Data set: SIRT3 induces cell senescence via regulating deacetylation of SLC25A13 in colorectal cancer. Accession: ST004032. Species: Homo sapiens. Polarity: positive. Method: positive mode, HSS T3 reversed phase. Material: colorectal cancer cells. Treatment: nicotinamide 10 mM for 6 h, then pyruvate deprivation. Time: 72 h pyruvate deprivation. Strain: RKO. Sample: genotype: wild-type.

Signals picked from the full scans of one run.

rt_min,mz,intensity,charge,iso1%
7.63,82.074,5.3e5,-,-
7.66,98.984,4.0e6,-,-
7.66,153.127,7.0e5,-,-
7.66,143.081,5.1e5,-,-
7.66,256.262,4.6e5,-,-
7.66,106.050,3.8e5,-,-
7.67,366.131,9.9e5,-,-
7.67,216.062,4.7e5,-,-
7.70,140.070,6.3e5,-,-
7.70,138.135,4.0e5,-,-
7.72,177.101,5.1e5,-,-
7.72,111.080,4.4e5,-,-
7.73,132.076,4.4e6,-,-
7.73,380.110,2.5e6,1,17
7.73,160.075,1.4e6,-,-
7.76,199.168,1.7e6,-,-
7.76,413.085,8.4e5,-,-
7.78,160.107,2.0e6,-,-
7.78,371.099,8.1e5,-,-
7.82,140.070,6.5e5,-,-
7.82,115.075,6.4e5,-,-
7.84,117.091,1.0e6,-,-
7.84,113.060,7.1e5,-,-
7.85,143.106,4.4e5,-,-
7.88,118.942,3.0e6,-,-
7.88,131.974,2.4e6,-,-
7.88,136.953,2.3e6,-,-
7.88,116.972,1.5e6,-,-
7.88,108.958,1.3e6,-,-
7.88,148.976,1.3e6,-,-
7.88,139.963,1.3e6,-,-
7.88,149.940,1.1e6,-,-
7.88,186.980,1.0e6,-,-
7.88,180.989,8.0e5,-,-
7.88,192.979,7.2e5,-,-
7.88,111.968,7.0e5,-,-
7.88,193.929,6.9e5,-,-
7.88,89.940,6.3e5,-,-
7.88,202.015,6.0e5,-,-
7.88,88.953,5.3e5,-,-
